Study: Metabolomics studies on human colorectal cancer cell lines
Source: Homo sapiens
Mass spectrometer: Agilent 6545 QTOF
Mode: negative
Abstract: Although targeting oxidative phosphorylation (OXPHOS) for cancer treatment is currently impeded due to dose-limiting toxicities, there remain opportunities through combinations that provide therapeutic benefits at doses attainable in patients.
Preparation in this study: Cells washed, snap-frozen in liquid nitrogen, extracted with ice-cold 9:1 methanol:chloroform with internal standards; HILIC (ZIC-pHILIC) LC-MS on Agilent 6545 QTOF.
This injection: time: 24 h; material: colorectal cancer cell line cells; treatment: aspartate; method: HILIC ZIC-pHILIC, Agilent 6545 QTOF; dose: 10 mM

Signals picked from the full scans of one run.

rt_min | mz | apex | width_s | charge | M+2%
3.04 | 329.113 | 5.0e3 | 15 | 1 | -
3.04 | 128.035 | 4.8e3 | 57 | - | -
3.04 | 436.109 | 4.7e3 | 7 | - | -
3.04 | 373.104 | 4.6e3 | 32 | - | -
3.04 | 141.924 | 2.9e3 | 62 | - | -
3.04 | 115.921 | 2.7e3 | 55 | - | -
3.04 | 208.041 | 2.6e3 | 8 | - | -
3.04 | 188.035 | 2.4e3 | 42 | - | -
3.05 | 126.904 | 1.2e4 | 47 | - | -
3.05 | 444.996 | 4.3e3 | 9 | - | -
3.05 | 594.990 | 3.1e3 | 6 | - | -
3.05 | 603.987 | 2.5e3 | 13 | - | -
3.06 | 61.998 | 5.5e3 | 6 | - | -
3.06 | 419.080 | 5.0e3 | 20 | - | -
3.06 | 389.077 | 4.4e3 | 22 | 1 | -
3.06 | 298.035 | 2.6e3 | 11 | - | -
3.09 | 1170.976 | 1.0e4 | 70 | 1 | -
3.09 | 238.127 | 4.2e3 | 20 | - | -
3.09 | 113.060 | 2.4e3 | 9 | - | -
3.10 | 994.933 | 2.5e3 | 20 | - | -
3.11 | 843.527 | 4.7e3 | 4 | - | -
3.11 | 562.899 | 3.2e3 | 9 | - | -
3.11 | 99.045 | 2.8e3 | 10 | - | -
3.11 | 250.978 | 2.8e3 | 8 | - | -
3.12 | 1044.931 | 2.3e3 | 26 | - | -
3.13 | 247.458 | 4.9e3 | 10 | - | -
3.13 | 120.053 | 4.8e3 | 5 | - | -
3.13 | 223.189 | 2.5e3 | 8 | - | -
3.15 | 794.511 | 6.7e3 | 7 | - | -
3.15 | 906.629 | 4.1e3 | 21 | - | -
3.17 | 444.994 | 4.4e3 | 26 | - | -
3.17 | 380.999 | 2.5e3 | 11 | - | -
3.19 | 394.998 | 4.8e3 | 12 | - | -
3.19 | 707.492 | 2.5e3 | 11 | - | -
3.20 | 894.942 | 4.3e3 | 165 | - | -
3.20 | 904.613 | 3.3e3 | 14 | 1 | -
3.20 | 907.627 | 3.2e3 | 10 | - | -
3.20 | 435.104 | 3.0e3 | 5 | - | -
3.20 | 475.311 | 2.5e3 | 9 | - | -
3.21 | 535.282 | 2.9e3 | 11 | - | -
3.22 | 796.528 | 4.9e3 | 10 | - | -
3.22 | 699.979 | 4.9e3 | 22 | - | -
3.22 | 713.993 | 4.1e3 | 24 | - | -
3.22 | 839.483 | 3.3e3 | 9 | - | -
3.22 | 439.377 | 2.7e3 | 14 | - | -
3.22 | 66.020 | 2.7e3 | 23 | - | -
3.23 | 1191.767 | 6.3e3 | 20 | 1 | -
3.23 | 712.986 | 3.6e3 | 24 | - | -
3.23 | 937.576 | 2.9e3 | 20 | 1 | -
3.23 | 902.578 | 2.7e3 | 11 | 1 | -
3.23 | 695.466 | 2.7e3 | 14 | - | -
3.24 | 673.482 | 1.2e4 | 35 | - | -
3.24 | 719.484 | 5.0e3 | 28 | - | -
3.24 | 1175.769 | 2.8e3 | 17 | - | -
3.24 | 273.126 | 2.7e3 | 7 | - | -
3.26 | 832.505 | 7.9e3 | 33 | - | -
3.26 | 474.401 | 5.5e3 | 28 | - | -
3.26 | 340.202 | 5.1e3 | 45 | - | -
3.26 | 771.511 | 4.2e3 | 5 | - | -
3.26 | 395.265 | 3.9e3 | 17 | - | -
3.26 | 706.483 | 3.0e3 | 21 | - | -
3.27 | 180.989 | 1.1e4 | 90 | - | -
3.27 | 745.498 | 1.0e4 | 18 | - | -
3.27 | 421.225 | 9.5e3 | 42 | 1 | -
3.27 | 876.603 | 7.6e3 | 7 | - | -
3.27 | 899.579 | 6.2e3 | 26 | 1 | 79
3.27 | 421.250 | 5.1e3 | 47 | - | -
3.27 | 801.558 | 5.1e3 | 31 | - | -
3.27 | 645.475 | 3.1e3 | 9 | - | -
3.27 | 908.634 | 2.9e3 | 22 | - | -
3.27 | 675.493 | 2.7e3 | 18 | - | -
3.27 | 725.994 | 2.4e3 | 11 | - | -
3.28 | 395.243 | 7.3e3 | 23 | - | -
3.28 | 839.548 | 6.7e3 | 31 | - | -
3.28 | 797.537 | 3.6e3 | 26 | - | -
3.28 | 685.468 | 3.3e3 | 12 | - | -
3.28 | 733.507 | 3.1e3 | 28 | - | -
3.28 | 901.614 | 2.7e3 | 8 | - | -
3.28 | 1176.772 | 2.5e3 | 10 | - | -
3.29 | 831.532 | 5.4e3 | 12 | - | -
3.29 | 383.351 | 4.0e3 | 35 | - | -
3.29 | 922.614 | 3.2e3 | 18 | - | -
3.29 | 411.345 | 2.7e3 | 13 | - | -
3.30 | 831.498 | 8.3e3 | 25 | - | -
3.30 | 784.512 | 7.8e3 | 30 | - | -
3.30 | 713.501 | 6.8e3 | 25 | - | -
3.30 | 805.484 | 6.2e3 | 5 | - | -
3.30 | 645.449 | 5.2e3 | 35 | - | -
3.30 | 660.506 | 3.5e3 | 8 | - | -
3.30 | 647.462 | 3.1e3 | 22 | - | -
3.31 | 339.221 | 1.2e4 | 45 | 1 | -
3.31 | 898.596 | 8.0e3 | 31 | - | -
3.31 | 712.485 | 6.2e3 | 14 | - | -
3.31 | 805.502 | 6.2e3 | 10 | - | -
3.31 | 877.574 | 5.4e3 | 13 | - | -
3.31 | 737.489 | 4.8e3 | 7 | - | -
3.31 | 851.554 | 4.5e3 | 20 | - | -
3.31 | 703.523 | 2.7e3 | 10 | - | -
3.31 | 662.635 | 2.4e3 | 5 | - | -
3.31 | 918.603 | 2.4e3 | 16 | - | -
3.31 | 693.462 | 2.4e3 | 11 | - | -
3.32 | 841.539 | 1.1e4 | 28 | - | -
3.32 | 873.579 | 9.8e3 | 9 | - | -
3.32 | 727.539 | 8.7e3 | 38 | - | -
3.32 | 671.464 | 7.9e3 | 34 | - | -
3.32 | 800.552 | 7.5e3 | 38 | - | -
3.32 | 712.518 | 5.6e3 | 13 | - | -
3.32 | 353.205 | 5.6e3 | 22 | - | -
3.32 | 826.557 | 5.6e3 | 32 | - | -
3.32 | 674.486 | 5.3e3 | 35 | - | -
3.32 | 634.639 | 4.8e3 | 30 | - | -
3.32 | 632.594 | 4.0e3 | 25 | - | -
3.32 | 853.570 | 3.8e3 | 34 | - | -
3.32 | 550.517 | 3.7e3 | 23 | - | -
3.32 | 798.535 | 3.6e3 | 16 | - | -
3.32 | 879.565 | 3.2e3 | 12 | - | -
3.32 | 580.512 | 2.8e3 | 11 | - | -
3.32 | 533.385 | 2.6e3 | 16 | - | -
3.33 | 830.589 | 1.1e4 | 43 | 1 | -
3.33 | 130.992 | 1.0e4 | 76 | - | -
3.33 | 779.561 | 1.0e4 | 41 | - | -
3.33 | 741.529 | 6.8e3 | 24 | - | -
3.33 | 522.485 | 6.6e3 | 25 | - | -
3.33 | 770.597 | 6.5e3 | 14 | - | -
3.33 | 856.599 | 6.0e3 | 30 | - | -
3.33 | 878.597 | 5.1e3 | 34 | - | -
3.33 | 877.603 | 5.1e3 | 6 | - | -
3.33 | 522.516 | 4.9e3 | 24 | - | -
3.33 | 664.622 | 4.9e3 | 30 | - | -
3.33 | 737.523 | 4.4e3 | 7 | - | -
3.33 | 851.578 | 4.3e3 | 8 | - | -
3.33 | 561.502 | 4.2e3 | 35 | - | -
3.33 | 920.601 | 3.9e3 | 22 | - | -
3.33 | 672.610 | 3.1e3 | 24 | - | -
3.33 | 313.168 | 2.8e3 | 7 | - | -
3.33 | 687.500 | 2.6e3 | 11 | - | -
3.35 | 823.579 | 8.3e3 | 43 | - | -
3.35 | 875.557 | 7.5e3 | 5 | - | -
3.35 | 730.545 | 7.1e3 | 41 | - | -
3.35 | 854.584 | 7.0e3 | 33 | 1 | -
3.35 | 796.560 | 6.6e3 | 38 | - | -
3.35 | 309.219 | 6.3e3 | 18 | - | -
3.35 | 618.580 | 5.9e3 | 26 | 1 | -
3.35 | 644.595 | 4.8e3 | 29 | - | -
3.35 | 785.517 | 3.9e3 | 38 | - | -
3.35 | 759.510 | 3.8e3 | 26 | - | -
3.36 | 803.570 | 1.1e4 | 32 | - | -
3.36 | 828.574 | 7.1e3 | 39 | 1 | -
3.36 | 771.564 | 6.0e3 | 32 | - | -
3.36 | 672.487 | 5.9e3 | 34 | - | -
3.36 | 591.580 | 5.6e3 | 28 | - | -
3.36 | 495.244 | 4.6e3 | 34 | - | -
3.36 | 880.595 | 4.1e3 | 30 | - | -
3.36 | 697.483 | 3.9e3 | 43 | - | -
3.36 | 674.631 | 3.9e3 | 28 | - | -
3.36 | 554.512 | 3.8e3 | 25 | - | -
3.36 | 508.498 | 3.8e3 | 34 | - | -
3.36 | 808.654 | 3.3e3 | 26 | - | -
3.36 | 813.660 | 3.1e3 | 29 | - | -
3.36 | 96.961 | 2.6e3 | 5 | - | -
3.36 | 370.297 | 2.5e3 | 11 | - | -
3.36 | 490.304 | 2.4e3 | 3 | - | -
3.37 | 715.506 | 8.6e3 | 28 | - | -
3.37 | 564.545 | 8.0e3 | 33 | - | -
3.37 | 734.505 | 5.4e3 | 34 | - | -
3.37 | 858.614 | 4.7e3 | 33 | - | -
3.37 | 592.577 | 4.6e3 | 29 | - | -
3.37 | 433.138 | 3.9e3 | 34 | - | -
3.37 | 632.627 | 3.7e3 | 29 | - | -
3.37 | 758.593 | 3.5e3 | 5 | - | -
3.37 | 900.612 | 3.2e3 | 11 | - | -
3.37 | 638.607 | 3.2e3 | 22 | - | -
3.37 | 890.672 | 3.1e3 | 42 | - | -
3.37 | 902.639 | 3.0e3 | 22 | - | -
3.37 | 796.657 | 2.8e3 | 11 | - | -
3.37 | 660.624 | 2.6e3 | 11 | - | -
3.37 | 921.597 | 2.5e3 | 13 | - | -
3.38 | 873.654 | 9.9e3 | 5 | - | -
3.38 | 659.507 | 8.5e3 | 29 | 1 | -
3.38 | 769.554 | 8.4e3 | 34 | - | -
3.38 | 852.572 | 7.2e3 | 30 | - | -
3.38 | 195.005 | 5.3e3 | 80 | - | -
3.38 | 112.985 | 5.2e3 | 26 | - | -
3.38 | 622.609 | 4.9e3 | 29 | - | -
3.38 | 339.326 | 4.2e3 | 27 | - | -
3.38 | 731.539 | 3.5e3 | 31 | - | -
3.38 | 530.487 | 3.2e3 | 14 | - | -
3.38 | 591.610 | 3.0e3 | 20 | - | -
3.38 | 606.612 | 2.9e3 | 9 | - | -
3.38 | 645.597 | 2.8e3 | 16 | - | -
3.39 | 807.586 | 1.2e4 | 39 | - | -
3.39 | 805.557 | 8.1e3 | 7 | - | -
3.39 | 698.500 | 7.7e3 | 14 | - | -
3.39 | 508.472 | 6.6e3 | 28 | - | -
3.39 | 756.577 | 6.0e3 | 38 | 1 | 88
3.39 | 782.645 | 5.8e3 | 31 | 1 | -
3.39 | 361.258 | 5.5e3 | 41 | - | -
3.39 | 419.253 | 5.3e3 | 45 | - | -
3.39 | 266.150 | 5.2e3 | 28 | - | -
3.39 | 718.524 | 4.4e3 | 43 | - | -
3.39 | 666.636 | 4.2e3 | 31 | - | -
3.39 | 810.675 | 4.0e3 | 32 | - | -
3.39 | 732.490 | 3.8e3 | 33 | - | -
3.39 | 309.300 | 3.7e3 | 30 | - | -
3.39 | 305.267 | 3.0e3 | 22 | - | -
3.39 | 495.270 | 2.9e3 | 11 | - | -
3.39 | 523.488 | 2.5e3 | 14 | - | -
3.40 | 770.565 | 1.1e4 | 39 | - | -
3.40 | 194.988 | 1.0e4 | 83 | - | -
3.40 | 780.558 | 9.5e3 | 43 | - | -
3.40 | 634.609 | 8.0e3 | 26 | 1 | -
3.40 | 827.677 | 7.8e3 | 32 | 1 | -
3.40 | 312.172 | 7.8e3 | 39 | - | -
3.40 | 309.278 | 7.6e3 | 31 | - | -
3.40 | 824.657 | 7.2e3 | 37 | 1 | -
3.40 | 758.497 | 6.6e3 | 35 | - | -
3.40 | 282.271 | 4.8e3 | 34 | - | -
3.40 | 755.567 | 4.2e3 | 24 | - | -
3.40 | 312.192 | 4.0e3 | 4 | - | -
3.40 | 144.992 | 4.0e3 | 24 | - | -
3.40 | 285.221 | 3.8e3 | 41 | - | -
3.40 | 827.559 | 3.6e3 | 28 | - | -
3.40 | 618.608 | 3.3e3 | 23 | - | -
3.40 | 665.624 | 2.7e3 | 6 | - | -
3.40 | 540.524 | 2.6e3 | 16 | - | -
3.40 | 696.486 | 2.4e3 | 24 | - | -
3.41 | 327.253 | 1.2e4 | 31 | - | -
3.41 | 305.247 | 6.7e3 | 30 | - | -
3.41 | 315.156 | 6.6e3 | 23 | - | -
3.41 | 754.562 | 4.7e3 | 36 | - | -
3.41 | 534.558 | 4.6e3 | 30 | - | -
3.41 | 737.513 | 4.4e3 | 8 | - | -
3.41 | 279.252 | 3.2e3 | 21 | - | -
3.41 | 814.665 | 2.7e3 | 18 | - | -
3.41 | 565.542 | 2.5e3 | 15 | - | -
3.41 | 322.222 | 2.3e3 | 6 | - | -
3.42 | 752.548 | 1.0e4 | 33 | 1 | -
3.42 | 860.587 | 9.8e3 | 20 | - | -
3.42 | 798.642 | 9.2e3 | 34 | - | -
3.42 | 555.272 | 7.0e3 | 30 | 1 | -
3.42 | 686.511 | 3.7e3 | 42 | - | -
3.42 | 732.553 | 3.2e3 | 32 | - | -
3.42 | 437.256 | 2.9e3 | 17 | - | -
3.42 | 285.241 | 2.8e3 | 15 | - | -
3.44 | 875.670 | 8.9e3 | 51 | 1 | 36
3.44 | 725.520 | 7.8e3 | 38 | - | -
3.44 | 303.253 | 7.4e3 | 13 | - | -
3.44 | 563.504 | 5.9e3 | 4 | - | -
3.44 | 800.654 | 5.1e3 | 37 | 1 | -
3.44 | 311.294 | 4.8e3 | 27 | - | -
3.44 | 397.224 | 3.2e3 | 22 | - | -
3.44 | 864.685 | 3.0e3 | 8 | - | -
3.44 | 688.520 | 2.8e3 | 11 | - | -
3.44 | 784.650 | 2.5e3 | 9 | - | -
3.44 | 689.493 | 2.5e3 | 7 | - | -
3.45 | 717.522 | 1.2e4 | 43 | - | -
3.45 | 370.276 | 4.0e3 | 40 | - | -
3.45 | 341.229 | 3.0e3 | 8 | - | -
3.45 | 509.286 | 2.8e3 | 20 | - | -
3.45 | 662.640 | 2.5e3 | 5 | - | -
3.46 | 321.219 | 1.0e4 | 41 | - | -
3.46 | 279.232 | 6.0e3 | 29 | - | -
3.46 | 812.659 | 5.6e3 | 31 | - | -
3.46 | 739.539 | 4.2e3 | 16 | - | -
3.46 | 309.240 | 2.8e3 | 15 | - | -
3.47 | 284.267 | 1.1e4 | 34 | - | -
3.47 | 799.645 | 5.1e3 | 34 | - | -
3.47 | 301.236 | 4.6e3 | 30 | - | -
3.47 | 601.512 | 3.7e3 | 53 | - | -
3.47 | 718.561 | 2.8e3 | 15 | - | -
3.47 | 891.674 | 2.6e3 | 18 | - | -
3.47 | 617.502 | 2.5e3 | 4 | - | -
3.48 | 253.216 | 1.1e4 | 31 | 1 | -
3.48 | 329.247 | 9.6e3 | 31 | 1 | -
3.48 | 736.513 | 9.2e3 | 50 | - | -
3.48 | 131.007 | 5.7e3 | 86 | - | -
3.48 | 284.286 | 5.5e3 | 34 | - | -
3.48 | 712.521 | 4.8e3 | 9 | - | -
3.48 | 688.490 | 4.0e3 | 29 | - | -
3.48 | 304.235 | 3.6e3 | 18 | - | -
3.48 | 316.140 | 3.1e3 | 8 | - | -
3.48 | 882.609 | 2.9e3 | 4 | - | -
3.48 | 811.676 | 2.7e3 | 15 | - | -
3.49 | 321.239 | 6.0e3 | 31 | - | -
3.49 | 600.502 | 5.8e3 | 52 | - | -
3.49 | 118.016 | 3.2e3 | 88 | - | -
3.49 | 269.247 | 3.1e3 | 20 | - | -
3.49 | 60.993 | 3.1e3 | 12 | - | -
3.49 | 342.244 | 2.9e3 | 20 | - | -
3.50 | 866.498 | 9.5e3 | 6 | - | -
3.50 | 301.216 | 7.7e3 | 27 | - | -
3.50 | 781.565 | 5.7e3 | 48 | - | -
3.50 | 297.241 | 2.5e3 | 10 | - | -
3.51 | 873.646 | 1.1e4 | 27 | - | -
3.51 | 388.176 | 5.6e3 | 40 | - | -
3.51 | 253.235 | 5.4e3 | 33 | - | -
3.51 | 851.584 | 3.7e3 | 11 | - | -
3.51 | 307.263 | 3.4e3 | 26 | - | -
3.51 | 267.232 | 2.7e3 | 9 | - | -
3.51 | 178.100 | 2.3e3 | 10 | - | -
3.53 | 688.488 | 4.1e3 | 4 | - | -
3.53 | 112.999 | 2.4e3 | 15 | - | -
3.54 | 617.471 | 4.1e3 | 47 | - | -
3.54 | 94.993 | 2.9e3 | 6 | - | -
3.55 | 429.354 | 6.5e3 | 32 | - | -
3.55 | 227.201 | 6.3e3 | 26 | - | -
3.55 | 267.179 | 5.0e3 | 7 | - | -
3.55 | 207.138 | 4.6e3 | 23 | - | -
3.55 | 61.011 | 4.4e3 | 34 | - | -
3.55 | 227.219 | 3.8e3 | 9 | - | -
3.55 | 618.480 | 2.7e3 | 20 | - | -
3.56 | 279.178 | 7.2e3 | 20 | - | -
3.56 | 271.226 | 3.8e3 | 34 | - | -
3.56 | 495.250 | 3.4e3 | 11 | - | -
3.56 | 617.501 | 2.6e3 | 5 | - | -
3.56 | 877.670 | 2.6e3 | 3 | - | -
3.56 | 183.012 | 2.5e3 | 18 | - | -
3.57 | 277.143 | 6.8e3 | 28 | - | -
3.57 | 770.598 | 5.0e3 | 22 | 1 | -
3.57 | 473.422 | 4.7e3 | 7 | - | -
3.57 | 329.268 | 4.2e3 | 9 | - | -
3.57 | 235.189 | 3.5e3 | 15 | - | -
3.57 | 864.685 | 2.7e3 | 9 | - | -
3.58 | 388.154 | 1.1e4 | 40 | - | -
3.58 | 295.154 | 9.5e3 | 22 | - | -
3.58 | 235.169 | 9.1e3 | 20 | - | -
3.58 | 327.178 | 4.4e3 | 32 | - | -
3.58 | 711.622 | 3.7e3 | 51 | - | -
3.58 | 433.066 | 3.1e3 | 14 | - | -
3.58 | 709.605 | 3.0e3 | 30 | - | -
3.58 | 643.487 | 2.8e3 | 32 | - | -
3.58 | 480.968 | 2.8e3 | 45 | - | -
3.59 | 267.160 | 9.6e3 | 72 | - | -
3.59 | 735.526 | 8.5e3 | 62 | - | -
3.59 | 563.502 | 4.7e3 | 12 | - | -
3.59 | 225.149 | 4.3e3 | 32 | - | -
3.59 | 535.548 | 4.3e3 | 10 | - | -
3.59 | 277.165 | 3.8e3 | 12 | - | -
3.59 | 241.216 | 3.6e3 | 22 | - | -
3.60 | 876.636 | 7.0e3 | 8 | - | -
3.60 | 271.139 | 6.6e3 | 25 | - | -
3.60 | 247.458 | 3.7e3 | 4 | - | -
3.60 | 401.253 | 3.6e3 | 11 | - | -
3.60 | 299.184 | 3.4e3 | 9 | - | -
3.60 | 626.543 | 2.7e3 | 23 | - | -
3.60 | 645.478 | 2.7e3 | 8 | - | -
3.60 | 66.020 | 2.4e3 | 9 | - | -
3.60 | 467.305 | 2.4e3 | 5 | - | -
3.62 | 313.198 | 9.0e3 | 11 | - | -
3.62 | 524.297 | 4.1e3 | 42 | - | -
3.62 | 712.521 | 3.9e3 | 20 | - | -
3.62 | 337.202 | 3.9e3 | 51 | - | -
3.62 | 387.237 | 3.7e3 | 27 | - | -
3.62 | 389.157 | 3.4e3 | 24 | - | -
3.62 | 782.564 | 3.0e3 | 9 | - | -
3.62 | 273.168 | 2.9e3 | 10 | - | -
3.62 | 199.187 | 2.8e3 | 11 | - | -
3.62 | 759.509 | 2.5e3 | 8 | - | -
3.63 | 220.147 | 5.8e3 | 16 | - | -
3.63 | 380.976 | 5.2e3 | 95 | - | -
3.63 | 310.195 | 4.0e3 | 11 | - | -
3.63 | 313.224 | 3.9e3 | 12 | - | -
3.63 | 273.133 | 3.8e3 | 40 | - | -
3.63 | 250.980 | 2.4e3 | 7 | - | -
3.63 | 387.263 | 2.4e3 | 7 | - | -
3.64 | 294.198 | 9.3e3 | 20 | - | -
3.64 | 199.170 | 4.8e3 | 24 | - | -
3.64 | 859.643 | 2.5e3 | 11 | - | -
3.65 | 221.154 | 1.2e4 | 30 | - | -
3.65 | 244.155 | 7.6e3 | 17 | - | -
3.65 | 236.104 | 6.8e3 | 19 | - | -
3.65 | 221.171 | 6.4e3 | 26 | - | -
3.65 | 373.220 | 4.2e3 | 29 | - | -
3.65 | 236.123 | 3.9e3 | 19 | - | -
3.65 | 718.535 | 3.2e3 | 7 | - | -
3.65 | 642.484 | 2.6e3 | 14 | - | -
3.65 | 223.188 | 2.6e3 | 9 | - | -
3.66 | 271.118 | 1.2e4 | 26 | - | -
3.66 | 877.617 | 3.6e3 | 40 | - | -
3.66 | 229.179 | 3.0e3 | 11 | - | -
3.66 | 281.173 | 2.6e3 | 8 | - | -
3.67 | 418.098 | 5.5e3 | 14 | - | -
3.67 | 353.071 | 4.9e3 | 22 | - | -
3.67 | 855.530 | 3.8e3 | 9 | - | -
3.67 | 860.634 | 3.8e3 | 14 | - | -
3.67 | 331.000 | 3.7e3 | 67 | - | -
3.67 | 255.157 | 2.8e3 | 17 | - | -
3.67 | 287.184 | 2.8e3 | 10 | - | -
3.68 | 313.190 | 7.1e3 | 8 | - | -
3.68 | 209.154 | 3.0e3 | 28 | - | -
3.68 | 270.140 | 2.7e3 | 24 | - | -
3.69 | 597.303 | 6.8e3 | 39 | 1 | -
3.69 | 370.331 | 5.4e3 | 34 | - | -
3.69 | 876.673 | 5.0e3 | 37 | 1 | -
3.69 | 466.331 | 3.1e3 | 5 | - | -
3.71 | 181.006 | 5.3e3 | 97 | - | -
3.71 | 281.002 | 5.3e3 | 111 | - | -
3.71 | 341.184 | 4.4e3 | 13 | - | -
3.71 | 875.557 | 3.6e3 | 12 | - | -
3.71 | 291.159 | 3.4e3 | 61 | - | -
